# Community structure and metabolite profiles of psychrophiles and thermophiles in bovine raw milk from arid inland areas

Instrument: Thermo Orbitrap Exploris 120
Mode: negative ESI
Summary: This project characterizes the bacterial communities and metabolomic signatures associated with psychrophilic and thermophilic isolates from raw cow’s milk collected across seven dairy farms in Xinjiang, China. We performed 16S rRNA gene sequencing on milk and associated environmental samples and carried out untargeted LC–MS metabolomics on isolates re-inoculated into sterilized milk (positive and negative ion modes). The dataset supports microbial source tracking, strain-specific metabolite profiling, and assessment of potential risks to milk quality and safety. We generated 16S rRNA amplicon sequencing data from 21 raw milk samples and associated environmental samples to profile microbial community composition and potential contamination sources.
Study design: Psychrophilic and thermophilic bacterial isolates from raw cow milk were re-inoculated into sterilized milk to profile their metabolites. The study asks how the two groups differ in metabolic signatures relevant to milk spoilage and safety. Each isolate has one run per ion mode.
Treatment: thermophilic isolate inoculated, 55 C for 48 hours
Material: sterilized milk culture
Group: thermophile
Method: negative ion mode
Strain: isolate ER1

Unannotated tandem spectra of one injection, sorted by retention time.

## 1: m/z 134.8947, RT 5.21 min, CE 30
STRONG [over 25%]: 134.895 | WEAK [up to 25%]: 99.926

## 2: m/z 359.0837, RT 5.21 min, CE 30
STRONG [over 25%]: 269.034, 226.987 | WEAK [up to 25%]: 208.977, 251.025

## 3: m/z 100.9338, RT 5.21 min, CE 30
STRONG [over 25%]: 100.934 | WEAK [up to 25%]: 73.030, 59.014, 57.035

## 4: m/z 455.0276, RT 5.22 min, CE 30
STRONG [over 25%]: 409.247, 391.234, 419.055, 276.818, 122.012

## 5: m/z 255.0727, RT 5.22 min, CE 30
STRONG [over 25%]: 152.728, 141.470, 64.285, 65.119

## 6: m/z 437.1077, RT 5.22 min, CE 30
STRONG [over 25%]: 269.034 | WEAK [up to 25%]: 419.366, 270.035, 71.984, 336.327

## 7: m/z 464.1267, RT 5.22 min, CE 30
STRONG [over 25%]: 61.988 | WEAK [up to 25%]: 419.056, 344.112, 392.368

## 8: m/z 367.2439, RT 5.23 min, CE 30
STRONG [over 25%]: 148.993, 111.692, 67.832, 176.258, 64.094, 101.407, 86.326

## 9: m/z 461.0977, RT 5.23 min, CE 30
STRONG [over 25%]: 461.099, 329.003 | WEAK [up to 25%]: 347.013, 449.065, 448.809, 148.952, 147.174, 184.913

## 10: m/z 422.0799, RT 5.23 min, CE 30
STRONG [over 25%]: 61.988 | WEAK [up to 25%]: 258.262, 352.071

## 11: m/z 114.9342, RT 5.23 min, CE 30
STRONG [over 25%]: 114.934 | WEAK [up to 25%]: 58.347, 52.853, 95.960, 85.279

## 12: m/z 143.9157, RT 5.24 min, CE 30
STRONG [over 25%]: 99.926, 143.916 | WEAK [up to 25%]: 100.934, 100.926
